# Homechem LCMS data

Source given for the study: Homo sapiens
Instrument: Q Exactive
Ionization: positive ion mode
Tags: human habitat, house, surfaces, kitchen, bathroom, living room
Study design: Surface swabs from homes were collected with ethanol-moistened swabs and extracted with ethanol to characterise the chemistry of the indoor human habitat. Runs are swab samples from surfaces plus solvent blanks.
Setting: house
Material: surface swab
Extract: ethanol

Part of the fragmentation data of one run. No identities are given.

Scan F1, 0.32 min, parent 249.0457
101.0083(9); 119.0189(16); 129.0032(63); 131.0189(11); 143.0189(45); 147.0137(100); 153.0032(4); 155.0188(40)
159.0138(25); 161.0295(27); 167.0187(4); 171.0137(15); 173.0294(38); 177.0243(17); 183.0139(6); 185.0294(8)
189.0243(47); 201.0243(4); 207.0348(5); 221.0506(10); 231.0354(5); 249.0455(47)

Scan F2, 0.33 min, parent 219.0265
84.9598(5); 98.9754(33); 101.0083(12); 110.9752(9); 116.9861(13); 119.0189(20); 129.0032(65); 131.0188(8)
134.9967(9); 143.0189(24); 147.0138(100); 147.0502(7); 155.0188(7); 159.0139(30); 161.0296(16); 162.9939(4)
170.9965(6); 173.0288(13); 174.9917(5); 177.0079(6); 177.0242(14); 177.0423(5); 190.9885(10); 192.9862(10)
196.0457(4); 201.0080(5)

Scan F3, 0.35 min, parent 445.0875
98.9754(20); 110.9750(5); 116.9857(11); 128.9860(8); 144.9809(13); 158.9964(85); 162.9914(10); 170.9965(60)
177.0068(46); 189.0070(54); 201.0059(8); 205.0022(7); 207.0172(14); 219.0176(100); 231.0177(16); 237.0279(18)
241.0376(7); 249.0283(25); 257.7731(5); 265.0234(45); 279.0393(71); 283.0332(10); 291.0381(5); 300.9210(6)
309.0483(13); 313.0593(7); 375.8901(5); 424.0327(5)

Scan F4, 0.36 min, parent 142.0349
82.0138(5); 86.9928(11); 100.0243(34); 101.0083(23); 105.0033(28); 110.0083(4); 113.9637(14); 118.0349(13)
119.0189(100); 123.0138(7); 124.0243(9); 128.0192(54); 131.9740(6); 137.0295(17); 142.0349(53)

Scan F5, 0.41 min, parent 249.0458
101.0085(8); 119.0189(18); 129.0032(59); 131.0190(10); 143.0189(42); 147.0138(100); 153.0032(4); 155.0189(37)
159.0139(26); 161.0295(24); 171.0136(13); 173.0295(36); 177.0244(16); 183.0140(5); 185.0296(8); 189.0244(42)
207.0342(6); 221.0512(8); 231.0356(5); 249.0453(46)

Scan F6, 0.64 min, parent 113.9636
90.9477(100); 108.9583(20); 113.9637(38)

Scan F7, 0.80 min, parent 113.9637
90.9477(100); 108.9582(22); 113.9637(41)

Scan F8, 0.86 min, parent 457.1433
199.0640(26); 217.0748(30); 279.0200(12); 297.0317(100); 315.0421(64)

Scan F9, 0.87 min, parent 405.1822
199.0640(46); 217.0748(67); 227.0588(19); 235.0858(9); 245.0696(100); 245.0949(5); 263.0800(11); 341.1643(10)
359.1740(5)

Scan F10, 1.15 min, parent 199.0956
81.0700(7); 83.0491(4); 85.0285(6); 93.0701(14); 95.0491(100); 97.0649(18); 99.0440(17); 107.0856(11)
109.0648(18); 111.0807(11); 121.0643(7); 123.0440(13); 123.0808(4); 135.0804(27); 137.0595(6); 139.0749(20)
140.0468(33); 141.0547(5); 153.0909(41); 155.0700(20); 163.0752(21); 181.0857(34); 181.1222(6); 199.0948(55)

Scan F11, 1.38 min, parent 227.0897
95.0490(10); 99.0444(9); 100.1122(18); 107.0853(7); 121.0650(6); 140.0464(10); 149.0602(14); 149.0961(12)
151.0761(7); 167.0702(19); 167.1055(6); 177.0545(10); 181.0486(13); 181.0858(7); 191.1061(8); 209.0800(10)
209.1183(13); 227.0896(100)

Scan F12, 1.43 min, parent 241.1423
93.0697(5); 94.9542(4); 95.0492(12); 99.0441(9); 101.0596(5); 123.0805(10); 135.0795(8); 138.9848(5)
153.0105(5); 181.0862(7); 186.9914(5); 195.1020(7); 223.0945(13); 223.1326(6); 241.1412(100)

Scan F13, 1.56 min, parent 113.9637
90.9477(100); 108.9582(21); 113.9637(38)

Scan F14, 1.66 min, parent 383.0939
139.8512(6); 383.0937(100)

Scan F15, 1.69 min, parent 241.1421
95.0490(12); 99.0439(9); 111.0440(5); 123.0800(5); 163.0750(6); 177.0911(6); 181.0849(12); 183.1003(5)
195.1011(6); 196.7932(4); 223.0951(15); 223.1317(5); 241.1408(100)

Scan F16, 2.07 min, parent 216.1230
124.0756(53); 126.0917(29); 170.1178(24); 181.0860(100); 198.1128(56); 199.0962(28)

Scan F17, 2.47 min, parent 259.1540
85.0650(4); 93.0701(5); 95.0855(5); 97.0649(13); 99.0445(3); 101.0597(5); 105.0698(4); 107.0856(8)
109.0648(3); 111.0804(18); 119.0856(4); 121.1015(4); 123.0808(4); 129.0547(4); 131.0855(4); 133.1010(3)
135.0800(3); 139.0750(11); 145.1010(7); 159.1169(10); 163.1114(7); 177.1281(9); 181.1229(3); 187.1120(8)
205.1228(16); 223.1336(18); 241.1424(3); 259.1520(100)

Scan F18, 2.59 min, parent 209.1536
81.0700(22); 85.0649(18); 93.0699(31); 95.0855(27); 99.0440(52); 99.0805(27); 105.0698(20); 107.0855(39)
109.0648(29); 109.1012(26); 121.1011(30); 123.0804(58); 123.1167(19); 125.0959(18); 131.0855(18); 133.1011(53)
135.0804(16); 135.1169(18); 139.1116(33); 149.0961(23); 149.1326(27); 151.1117(100); 153.0911(26); 163.1482(18)
173.1325(42); 177.0546(23); 191.1430(43); 209.1516(73)

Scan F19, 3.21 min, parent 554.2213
137.0596(100); 162.0070(5); 167.0690(5); 181.0495(12); 237.9133(4); 434.3284(5); 485.8524(5)

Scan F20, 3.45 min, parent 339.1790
81.0699(8); 93.0697(8); 95.0489(9); 95.0853(11); 97.0648(9); 99.0441(14); 107.0853(10); 109.0646(12)
111.0804(15); 119.0853(8); 123.0803(12); 125.0594(12); 125.0960(15); 127.1119(6); 133.1007(8); 135.0803(10)
137.0960(13); 139.0752(6); 149.0958(10); 153.0907(10); 165.0909(8); 167.1065(10); 209.1168(6); 267.1203(14)
293.1548(6); 303.1581(10); 321.1686(17); 339.1772(100)

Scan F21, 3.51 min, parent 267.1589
95.0490(10); 95.0857(11); 97.0646(7); 99.0441(11); 105.0699(12); 107.0857(10); 109.0648(9); 109.1012(8)
111.0805(10); 119.0854(8); 121.1010(7); 123.0804(13); 125.0598(8); 125.0957(8); 127.0752(8); 133.1012(10)
139.0754(9); 145.1015(13); 149.0964(10); 163.1112(9); 171.1164(8); 181.1225(10); 189.1278(12); 191.1067(11)
209.1172(20); 231.1379(9); 249.1482(19); 267.1568(100)

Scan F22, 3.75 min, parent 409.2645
81.0701(46); 83.0493(43); 85.0649(41); 93.0699(72); 95.0491(71); 95.0855(53); 97.0647(61); 99.0441(99)
105.0699(48); 107.0854(79); 109.0650(90); 111.0804(50); 119.0856(56); 121.0647(36); 123.0437(36); 123.0806(73)
125.0962(100); 133.1010(43); 135.0805(43); 145.1010(40); 147.1168(45); 149.0960(48); 161.0962(46); 163.1119(55)
165.0906(40); 167.0701(45); 391.2040(70); 391.2472(43)

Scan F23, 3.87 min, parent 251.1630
81.0701(4); 85.0650(5); 93.0700(9); 95.0491(3); 95.0856(5); 99.0441(11); 105.0699(5); 107.0855(5)
109.0649(8); 111.0803(3); 119.0857(4); 121.0647(2); 123.0804(9); 125.0962(4); 133.1012(7); 135.0804(7)
145.1012(3); 147.1170(4); 149.0961(3); 151.1119(5); 157.1014(4); 173.1325(3); 175.1118(14); 191.1431(4)
193.1228(3); 215.1431(5); 233.1532(12); 251.1622(100)

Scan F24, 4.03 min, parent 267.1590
81.0701(28); 85.0649(23); 93.0699(36); 95.0854(43); 97.0649(29); 105.0698(26); 107.0855(39); 109.0646(32)
109.1013(25); 111.0804(27); 119.0858(33); 121.1011(48); 123.0805(40); 125.0960(23); 127.1116(89); 139.1116(67)
145.1013(28); 149.0963(29); 155.1066(53); 163.1119(56); 181.1222(34); 189.1274(28); 191.1066(27); 207.1370(23)
209.1173(100); 231.1378(24); 249.1476(41); 267.1569(93)

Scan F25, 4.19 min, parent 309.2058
81.0700(10); 83.0493(10); 93.0698(15); 95.0492(10); 95.0856(16); 97.0649(10); 99.0440(27); 99.0805(17)
105.0701(12); 107.0855(22); 109.0648(16); 109.1011(10); 111.0805(12); 119.0853(14); 121.1012(13); 123.0804(23)
125.0960(22); 135.0802(12); 137.0960(10); 145.1011(12); 149.0958(14); 151.1117(15); 163.1115(14); 175.1119(9)
205.1222(10); 273.1847(19); 291.1943(38); 309.2041(100)

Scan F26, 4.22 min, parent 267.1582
81.0701(5); 93.0699(6); 95.0491(3); 95.0855(6); 97.0647(3); 99.0441(4); 101.0597(4); 107.0856(5)
109.0649(4); 109.1009(3); 111.0804(4); 119.0852(4); 121.1011(8); 123.0803(6); 125.0596(6); 133.1011(4)
145.1008(3); 147.1170(3); 149.0960(6); 163.1116(6); 167.1064(3); 189.1269(5); 191.1064(7); 207.1366(6)
209.1171(33); 231.1376(6); 249.1490(10); 267.1568(100)

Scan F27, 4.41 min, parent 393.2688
81.0700(25); 83.0493(27); 85.0649(27); 93.0700(27); 95.0491(26); 95.0855(31); 99.0440(33); 107.0855(46)
109.0647(39); 109.1012(26); 121.1013(28); 123.0805(47); 125.0957(58); 127.1118(51); 133.1010(28); 135.0803(24)
137.0960(27); 139.0752(30); 145.1013(28); 149.0961(33); 155.1068(26); 163.1117(39); 187.1116(34); 189.1273(29)
205.1225(57); 233.1147(54); 375.2546(34); 393.2639(100)

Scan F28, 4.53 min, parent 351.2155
81.0700(5); 85.0648(5); 93.0700(10); 95.0857(7); 97.0647(5); 99.0439(17); 105.0698(7); 107.0855(13)
109.0648(7); 109.1012(6); 111.0804(5); 119.0854(7); 121.1010(5); 123.0802(8); 125.0959(6); 133.1010(8)
135.0804(5); 135.1165(6); 145.1010(6); 147.1164(8); 149.0962(6); 159.1167(4); 163.1114(7); 165.0904(6)
293.1728(6); 315.1951(5); 333.2046(7); 351.2143(100)

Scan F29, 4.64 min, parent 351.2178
81.0701(14); 85.0648(11); 93.0699(19); 95.0491(11); 95.0854(17); 99.0439(15); 105.0696(14); 107.0854(19)
109.0648(19); 109.1012(11); 111.0806(11); 119.0853(12); 121.1011(11); 123.0806(15); 125.0961(18); 133.1010(13)
135.0804(10); 147.1170(10); 149.0961(12); 151.1116(13); 159.1167(9); 163.1116(12); 167.0703(39); 167.1066(12)
223.1328(11); 315.1955(10); 333.2049(23); 351.2144(100)

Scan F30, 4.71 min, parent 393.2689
81.0701(57); 83.0491(39); 93.0699(70); 95.0491(36); 95.0856(57); 97.0646(44); 99.0441(63); 99.0803(45)
107.0856(86); 109.0649(68); 109.1011(39); 119.0855(53); 121.1013(62); 123.0803(78); 125.0959(100); 127.1113(44)
133.1011(37); 135.0803(45); 145.1008(45); 149.0958(64); 151.1119(38); 159.1169(39); 163.1117(86); 187.1116(48)
189.1279(61); 205.1231(55); 375.2138(38); 375.2562(56)

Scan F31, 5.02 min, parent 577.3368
81.0703(5); 83.0488(6); 93.0698(7); 95.0492(12); 95.0854(12); 99.0440(7); 99.0806(6); 107.0856(13)
109.0650(7); 111.0798(6); 121.1012(6); 123.0803(9); 125.0961(17); 133.1009(10); 139.1116(6); 213.1118(11)
335.1831(8); 352.7077(5); 361.2005(8); 417.2270(6); 435.2316(9); 462.9637(6); 479.9247(6); 500.9975(7)
542.3040(7); 577.3317(100)

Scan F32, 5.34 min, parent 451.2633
211.0939(18); 263.1618(100); 451.2641(66)

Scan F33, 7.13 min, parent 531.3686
114.1361(5); 115.8420(5); 138.9290(6); 233.1154(31); 319.2227(5); 321.2399(6); 329.2455(11); 473.3216(6)
486.2778(6); 513.3541(7); 531.3669(100)

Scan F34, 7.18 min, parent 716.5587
85.1012(14); 89.0598(100); 133.0861(37); 177.1123(14)

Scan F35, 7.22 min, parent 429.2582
75.8966(5); 107.0855(6); 133.1020(8); 165.0012(5); 169.1199(8); 191.8903(6); 225.7952(6); 274.1134(6)
317.1366(17); 429.2541(100)

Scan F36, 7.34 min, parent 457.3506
81.0703(9); 95.0857(7); 107.0857(6); 109.1013(11); 121.1014(7); 173.1335(7); 457.3493(100)

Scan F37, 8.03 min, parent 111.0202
83.0606(4); 88.0043(100); 93.0699(7); 97.0095(69); 106.0147(5)

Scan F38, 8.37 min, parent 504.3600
205.0301(5); 235.0522(32); 291.1146(67); 347.1771(100); 403.2415(24); 459.3035(18)

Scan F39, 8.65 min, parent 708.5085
327.0797(13); 383.1407(27); 439.2022(54); 495.2654(100); 551.3281(44); 607.3903(48); 609.3970(4); 663.4539(41)

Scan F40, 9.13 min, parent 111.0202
88.0043(100); 97.0096(71)

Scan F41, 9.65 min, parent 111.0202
78.9985(4); 88.0043(100); 93.0698(5); 97.0095(70)

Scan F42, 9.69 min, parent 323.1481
141.1195(4); 163.0323(9); 164.0394(8); 177.0882(10); 185.9721(5); 209.0779(7); 235.1306(26); 247.0933(5)
265.1046(56); 323.1487(100)

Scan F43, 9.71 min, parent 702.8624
90.9766(66); 158.9641(79); 226.9515(100); 294.9390(4); 362.9264(19); 430.9128(4)
